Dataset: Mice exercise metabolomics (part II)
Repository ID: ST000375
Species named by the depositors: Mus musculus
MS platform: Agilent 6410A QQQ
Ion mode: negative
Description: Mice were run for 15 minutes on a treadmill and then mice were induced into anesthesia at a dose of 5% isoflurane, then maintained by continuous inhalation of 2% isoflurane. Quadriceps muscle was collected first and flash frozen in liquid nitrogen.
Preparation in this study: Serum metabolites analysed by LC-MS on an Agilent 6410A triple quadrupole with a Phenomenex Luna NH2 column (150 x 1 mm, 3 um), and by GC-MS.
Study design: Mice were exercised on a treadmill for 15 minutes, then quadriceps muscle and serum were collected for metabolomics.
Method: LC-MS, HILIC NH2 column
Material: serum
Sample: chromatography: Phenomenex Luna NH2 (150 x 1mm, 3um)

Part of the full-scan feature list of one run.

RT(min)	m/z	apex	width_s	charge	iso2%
21.73	194.916	1.1e3	8	-	-
21.73	155.953	1.0e3	16	-	-
21.73	164.841	7.6e2	24	-	-
21.74	289.915	9.3e2	11	-	-
21.74	211.937	8.5e2	9	-	-
21.76	314.911	1.8e3	36	-	-
21.78	214.917	1.7e3	16	-	-
21.78	134.897	8.1e2	44	-	-
21.79	314.907	2.0e3	25	-	-
21.79	397.867	1.2e3	112	-	-
21.79	290.910	9.4e2	28	-	-
21.79	294.892	6.7e2	25	-	-
21.81	352.859	8.4e2	10	-	-
21.81	211.934	6.9e2	4	-	-
21.83	255.825	1.6e3	10	-	-
21.83	259.924	1.4e3	56	-	-
21.83	196.907	1.3e3	5	-	-
21.83	380.908	1.2e3	45	-	-
21.83	439.878	9.8e2	128	-	-
21.83	534.815	8.1e2	16	-	-
21.83	318.890	6.9e2	34	-	-
21.83	177.044	6.7e2	20	-	-
21.84	310.904	1.8e3	5	-	-
21.84	283.268	1.4e3	26	1	-
21.84	249.039	1.2e3	10	-	-
21.84	365.889	7.5e2	4	-	-
21.84	501.266	6.9e2	42	-	-
21.86	257.931	1.8e3	14	-	-
21.86	249.044	1.2e3	11	-	-
21.86	268.908	1.1e3	9	-	-
21.86	115.082	1.1e3	15	-	-
21.86	442.873	9.4e2	22	-	-
21.88	395.872	1.1e3	38	-	-
21.88	372.978	8.5e2	13	-	-
21.89	233.067	6.6e2	5	-	-
21.91	297.827	1.6e3	19	-	-
21.91	311.913	1.4e3	37	-	-
21.91	503.279	1.3e3	101	-	-
21.94	174.062	7.1e2	53	-	-
21.96	198.958	1.2e3	73	-	-
21.96	285.104	7.7e2	11	-	-
21.98	276.934	1.3e3	12	-	-
21.98	325.022	7.2e2	21	-	-
21.99	248.977	1.1e3	8	-	-
21.99	293.894	8.7e2	63	-	-
22.01	311.915	1.5e3	9	-	-
22.01	194.915	1.0e3	10	-	-
22.03	272.888	1.7e3	35	-	-
22.03	176.046	1.1e3	16	-	-
22.03	461.273	7.5e2	38	-	-
22.04	137.939	7.3e2	9	-	-
22.04	259.819	7.2e2	11	-	-
22.06	195.815	1.9e3	23	-	-
22.08	261.062	1.0e3	23	-	-
22.09	196.905	1.6e3	31	-	-
22.09	261.057	1.1e3	15	-	-
22.09	171.142	8.9e2	16	-	-
22.09	212.930	6.8e2	11	-	-
22.09	294.891	6.7e2	13	-	-
22.13	257.926	1.8e3	15	-	-
22.13	160.847	1.6e3	73	-	-
22.13	398.867	1.0e3	71	-	-
22.13	194.908	9.9e2	9	-	-
22.14	162.841	1.4e3	7	-	-
22.14	325.017	8.1e2	11	-	-
22.14	211.935	7.4e2	17	-	-
22.16	255.825	1.7e3	15	-	-
22.16	313.914	1.1e3	14	-	-
22.16	475.839	6.9e2	16	-	-
22.18	249.042	1.6e3	11	-	-
22.19	174.959	2.0e3	66	-	-
22.19	372.973	1.0e3	81	-	-
22.21	197.810	2.1e3	25	-	-
22.21	274.884	1.0e3	35	-	-
22.24	134.901	6.8e2	14	-	-
22.26	214.917	2.2e3	42	-	-
22.26	199.807	1.1e3	39	-	-
22.26	191.023	9.5e2	37	-	-
22.28	318.886	8.0e2	10	-	-
22.28	115.079	7.3e2	28	-	-
22.29	311.911	1.5e3	33	-	-
22.29	441.873	7.4e2	31	-	-
22.29	256.238	6.6e2	13	-	-
22.31	287.917	2.2e3	42	-	-
22.31	534.811	1.1e3	39	-	-
22.31	414.877	1.1e3	47	1	-
22.31	219.851	1.1e3	12	-	-
22.31	212.932	8.0e2	10	-	-
22.31	477.262	7.1e2	7	-	-
22.33	171.140	8.8e2	20	-	-
22.33	980.296	8.8e2	6	-	-
22.33	294.895	6.7e2	12	-	-
22.34	176.047	1.5e3	22	-	-
22.34	456.834	8.0e2	28	-	-
22.34	186.975	6.6e2	9	-	-
22.38	162.844	1.5e3	39	-	-
22.39	335.905	2.2e3	189	-	-
22.39	155.950	1.4e3	34	-	-
22.39	248.977	1.3e3	21	-	-
22.39	143.113	8.9e2	12	-	-
22.39	325.022	7.4e2	37	-	-
22.39	398.871	7.2e2	5	-	-
22.43	332.916	1.3e3	9	-	-
22.43	395.869	9.8e2	42	-	-
22.43	230.920	7.1e2	26	-	-
22.44	370.871	9.4e2	32	-	-
22.44	191.023	9.4e2	26	-	-
22.44	268.903	7.3e2	11	-	-
22.48	219.848	9.7e2	51	-	-
22.49	398.864	9.3e2	12	-	-
22.51	255.825	1.3e3	11	-	-
22.51	487.285	1.2e3	81	-	-
22.51	248.972	1.1e3	8	-	-
22.51	518.852	1.0e3	89	-	-
22.51	456.840	7.1e2	6	-	-
22.53	160.844	1.1e3	13	-	-
22.53	489.281	8.4e2	33	-	-
22.54	335.903	2.0e3	9	-	-
22.54	195.815	1.4e3	23	-	-
22.54	276.935	1.3e3	43	-	-
22.54	152.937	7.9e2	8	-	-
22.56	283.267	1.7e3	49	-	-
22.56	299.824	1.2e3	39	-	-
22.56	456.833	7.5e2	12	-	-
22.58	209.938	1.6e3	18	-	-
22.58	352.861	1.0e3	59	-	-
22.58	880.023	7.3e2	72	-	-
22.59	155.949	1.0e3	14	-	-
22.59	294.895	7.3e2	11	-	-
22.63	314.909	2.1e3	36	-	-
22.63	195.816	1.4e3	8	-	-
22.63	219.852	8.6e2	16	-	-
22.63	402.077	8.4e2	6	-	-
22.64	214.920	1.9e3	20	-	-
22.64	115.081	9.5e2	25	-	-
22.64	193.058	9.1e2	21	-	-
22.66	157.128	1.6e3	19	-	-
22.66	311.917	1.4e3	14	-	-
22.66	318.891	7.7e2	41	-	-
22.68	197.814	1.8e3	22	-	-
22.68	196.909	1.5e3	50	-	-
22.68	249.039	1.2e3	20	-	-
22.68	116.965	9.7e2	49	-	-
22.68	233.049	7.6e2	9	-	-
22.68	441.878	7.0e2	18	-	-
22.68	230.922	7.0e2	9	-	-
22.68	256.237	7.0e2	7	-	-
22.71	283.271	1.2e3	11	-	-
22.71	475.847	9.7e2	24	-	-
22.71	414.884	9.3e2	14	-	-
22.73	255.827	1.3e3	19	-	-
22.73	260.927	1.2e3	11	-	-
22.73	433.300	7.2e2	13	-	-
22.73	268.902	6.7e2	8	-	-
22.74	257.927	2.2e3	20	-	-
22.74	199.807	9.3e2	7	-	-
22.74	230.918	8.9e2	36	-	-
22.76	331.923	1.0e3	71	-	-
22.76	248.980	9.3e2	10	-	-
22.76	253.027	7.4e2	10	-	-
22.76	171.145	6.7e2	23	-	-
22.78	260.922	1.3e3	61	-	-
22.78	249.044	1.2e3	18	-	-
22.78	350.861	6.9e2	32	-	-
22.79	397.871	1.3e3	10	-	-
22.79	274.890	1.2e3	14	-	-
22.79	370.875	9.5e2	20	-	-
22.79	456.839	7.7e2	5	-	-
22.81	289.912	9.6e2	16	-	-
22.83	338.904	1.3e3	18	-	-
22.83	380.910	1.1e3	69	-	-
22.83	191.026	7.1e2	20	-	-
22.86	257.825	1.0e3	7	-	-
22.86	211.936	8.5e2	40	-	-
22.88	209.937	1.8e3	22	-	-
22.88	261.061	9.9e2	29	-	-
22.88	143.114	9.8e2	9	-	-
22.88	477.271	6.8e2	30	-	-
22.89	440.876	1.9e3	144	-	-
22.89	518.855	1.1e3	28	-	-
22.91	155.950	9.7e2	10	-	-
22.91	248.975	9.5e2	6	-	-
22.91	461.275	7.1e2	26	-	-
22.91	268.904	6.8e2	6	-	-
22.93	155.953	1.6e3	11	-	-
22.93	311.913	1.6e3	22	-	-
22.94	442.871	1.1e3	105	-	-
22.94	289.916	1.0e3	15	-	-
22.94	174.062	7.2e2	8	-	-
22.96	274.885	1.1e3	18	-	-
22.98	290.908	9.3e2	29	-	-
22.98	186.977	7.5e2	10	-	-
23.01	160.846	1.2e3	13	-	-
23.01	379.909	7.4e2	17	-	-
23.03	287.914	2.1e3	9	-	-
23.03	195.815	1.9e3	13	-	-
23.03	365.897	6.6e2	16	-	-
23.04	332.921	1.6e3	86	-	-
23.04	297.826	1.6e3	35	-	-
23.04	283.268	1.4e3	15	-	-
23.06	552.824	7.7e2	36	-	-
23.09	398.865	1.1e3	35	-	-
23.09	380.908	1.1e3	41	-	-
23.09	219.847	7.1e2	7	-	-
23.09	115.078	6.6e2	7	-	-
23.13	196.906	1.4e3	11	-	-
23.13	195.812	1.3e3	7	-	-
23.13	518.853	1.1e3	52	1	46
23.13	186.975	6.8e2	10	-	-
23.14	259.923	1.7e3	7	-	-
23.14	331.922	1.1e3	29	-	-
23.14	372.978	7.8e2	17	-	-
23.14	268.908	7.3e2	14	-	-
23.14	365.895	7.1e2	4	-	-
23.16	208.077	9.7e2	14	-	-
23.16	193.059	7.5e2	8	-	-
23.18	287.917	2.0e3	16	-	-
23.18	311.911	1.8e3	24	-	-
23.18	332.920	1.7e3	35	-	-
23.18	160.847	1.5e3	17	-	-
23.18	196.910	1.4e3	6	-	-
23.18	274.884	1.2e3	10	-	-
23.18	299.826	9.6e2	8	-	-
23.18	171.146	8.7e2	7	-	-
23.18	318.890	8.6e2	34	-	-
23.18	221.845	7.3e2	9	-	-
23.19	313.913	1.5e3	10	-	-
23.19	261.061	9.0e2	21	-	-
23.21	366.890	1.5e3	71	-	-
23.21	155.951	1.3e3	16	-	-
23.21	414.878	1.2e3	28	-	-
23.21	441.876	7.6e2	39	-	-
23.23	198.958	1.3e3	10	-	-
23.23	398.863	9.9e2	31	-	-
23.23	476.844	7.1e2	91	-	-
23.24	195.816	1.6e3	19	-	-
23.24	276.937	1.3e3	17	-	-
23.24	176.051	1.2e3	12	-	-
23.24	294.891	7.5e2	30	-	-
23.28	248.976	1.1e3	16	-	-
23.28	395.875	1.0e3	23	-	-
23.28	352.863	9.9e2	27	-	-
23.28	194.912	8.5e2	15	-	-
23.28	209.070	6.9e2	22	-	-
23.29	310.906	2.2e3	17	-	-
23.29	352.858	1.1e3	21	-	-
23.29	299.823	1.0e3	22	-	-
23.29	372.972	7.7e2	28	-	-
23.31	297.828	1.8e3	19	-	-
23.31	329.926	1.1e3	107	-	-
23.31	456.835	9.4e2	36	-	-
23.31	143.111	8.5e2	35	-	-
23.31	325.023	7.9e2	20	-	-
23.33	157.130	1.6e3	14	-	-
23.33	156.951	1.1e3	14	-	-
23.33	1040.036	8.4e2	32	-	-
23.34	337.903	2.2e3	19	-	-
23.34	162.845	1.1e3	14	-	-
23.34	257.823	1.0e3	12	-	-
23.34	365.893	7.4e2	25	-	-
23.36	174.959	2.1e3	38	-	-
23.36	517.855	6.6e2	54	-	-
23.38	196.908	1.5e3	15	-	-
23.38	157.126	1.3e3	40	-	-
23.38	191.022	7.1e2	8	-	-
23.39	534.812	1.3e3	46	-	-
23.39	261.059	9.1e2	10	-	-
23.39	174.062	6.6e2	7	-	-
23.41	338.902	1.5e3	11	-	-
23.41	274.888	1.4e3	15	-	-
23.41	397.867	1.3e3	80	-	-
23.41	186.980	7.2e2	21	-	-
23.44	297.825	1.9e3	16	-	-
23.44	249.041	1.4e3	17	-	-
23.44	162.841	1.3e3	18	-	-
23.44	199.805	8.2e2	9	-	-
23.46	290.908	8.6e2	6	-	-
23.46	293.895	7.7e2	10	-	-
23.48	578.818	8.8e2	74	-	-
23.49	440.872	1.8e3	12	-	-
23.49	257.820	1.0e3	16	-	-
23.49	152.939	7.8e2	11	-	-
23.49	500.840	7.6e2	77	-	-
23.51	352.863	9.0e2	11	-	-
23.53	289.913	1.0e3	13	-	-
23.53	398.869	9.3e2	19	-	-
23.53	115.081	7.1e2	22	-	-
23.54	313.911	1.5e3	17	-	-
23.54	155.948	1.3e3	10	-	-
23.54	59.016	7.7e2	17	-	-
23.56	534.811	1.3e3	21	-	-
23.56	255.824	1.0e3	4	-	-
23.58	197.809	2.1e3	17	-	-
23.58	283.266	1.4e3	15	-	-
23.58	274.884	1.4e3	16	-	-
23.58	160.844	1.3e3	16	-	-
23.58	116.965	7.5e2	15	-	-
23.59	174.960	2.1e3	8	-	-
23.59	414.882	1.1e3	19	-	-
23.59	350.861	7.7e2	32	-	-
23.59	186.978	7.1e2	14	-	-
23.61	276.936	1.3e3	10	-	-
23.63	287.915	2.1e3	17	-	-
23.63	259.922	1.8e3	18	-	-
23.63	195.815	1.4e3	8	-	-
23.63	156.949	9.7e2	20	-	-
23.63	487.287	9.4e2	13	-	-
23.63	290.912	9.0e2	9	-	-
23.63	208.073	8.1e2	10	-	-
23.63	325.026	8.0e2	13	-	-
23.63	473.846	7.7e2	10	-	-
23.63	248.976	7.6e2	9	-	-
23.63	174.065	7.4e2	12	-	-
23.64	209.937	1.5e3	20	-	-
23.64	366.894	1.4e3	25	-	-
23.64	370.875	9.7e2	9	1	-
23.64	191.023	9.6e2	9	-	-
23.64	256.242	7.6e2	8	-	-
23.66	197.813	1.9e3	6	-	-
23.66	338.901	1.6e3	7	-	-
23.66	439.877	1.0e3	10	-	-
23.66	299.826	1.0e3	6	-	-
23.66	594.782	6.7e2	6	-	-
23.68	311.915	1.7e3	12	-	-
23.68	283.270	1.5e3	5	-	-
23.68	806.988	8.1e2	91	-	-
23.69	259.926	1.7e3	6	-	-
23.69	176.048	1.5e3	21	-	-
23.69	290.909	9.2e2	4	-	-
23.69	261.062	8.9e2	10	-	-
23.71	982.998	1.4e3	184	-	-
23.71	177.044	8.4e2	7	-	-
23.71	1040.039	8.4e2	16	-	-
23.78	174.981	1.8e3	4	-	-
23.78	195.840	9.5e2	4	-	-
23.79	143.129	7.9e2	4	-	-
23.79	350.909	7.1e2	6	-	-
23.81	116.978	6.7e2	5	-	-
23.86	332.921	1.9e3	63	-	-
23.88	311.914	1.8e3	5	-	-
23.88	196.908	1.5e3	33	-	-
23.88	395.870	1.1e3	8	-	-
23.88	221.849	7.6e2	8	-	-
23.89	806.991	8.0e2	91	-	-
23.89	487.289	7.7e2	20	-	-
23.89	318.890	6.9e2	7	-	-
23.91	276.935	1.5e3	71	-	-
23.93	157.131	1.2e3	9	-	-
23.93	370.874	1.2e3	19	-	-
23.93	257.827	1.0e3	9	-	-
23.93	372.976	7.3e2	33	-	-
23.93	174.066	6.6e2	18	-	-
23.94	261.058	1.1e3	14	-	-
23.94	194.909	9.2e2	20	-	-
23.94	171.141	6.8e2	16	-	-
23.94	209.068	6.7e2	9	-	-
23.96	160.845	1.2e3	10	-	-
23.98	155.954	1.6e3	12	-	-
23.98	398.869	8.6e2	17	-	-
23.98	143.117	7.5e2	9	-	-
23.98	219.855	6.9e2	9	-	-
23.99	197.810	1.7e3	10	-	-
23.99	366.893	1.3e3	13	-	-
23.99	115.080	8.7e2	27	-	-
23.99	476.848	7.4e2	9	-	-
23.99	350.861	6.8e2	22	-	-
24.01	380.907	9.1e2	25	-	-
24.01	475.849	8.4e2	20	-	-
24.01	194.937	8.3e2	10	-	-
24.01	230.924	7.1e2	9	-	-
24.03	209.937	1.5e3	9	-	-
24.03	289.913	9.1e2	18	-	-
24.04	195.819	1.3e3	8	-	-
24.04	352.863	1.1e3	21	-	-
24.06	272.888	1.7e3	38	-	-
24.06	155.951	1.3e3	17	-	-
24.08	214.918	1.8e3	19	-	-
24.08	255.827	1.1e3	7	-	-
24.08	325.022	6.6e2	15	-	-
24.09	157.126	1.3e3	34	-	-
24.09	156.953	1.1e3	20	-	-
24.09	193.058	7.9e2	18	-	-
24.11	380.911	8.3e2	9	-	-
24.13	274.889	1.3e3	9	-	-
24.13	285.103	1.1e3	16	-	-
24.13	177.047	7.7e2	14	-	-
24.14	338.902	1.8e3	19	-	-
24.14	366.892	1.6e3	25	-	-
24.14	439.878	1.2e3	47	-	-
24.14	290.909	9.3e2	19	-	-
24.16	143.112	9.6e2	24	-	-
24.16	318.889	9.1e2	10	-	-
24.16	476.844	6.8e2	9	-	-
24.18	260.923	1.5e3	13	-	-
24.18	297.825	1.3e3	29	-	-
24.18	475.845	1.2e3	76	-	-
24.18	398.866	1.0e3	51	-	-
24.18	211.933	7.0e2	11	-	-
24.18	489.278	6.7e2	15	-	-
24.19	156.948	1.3e3	5	-	-
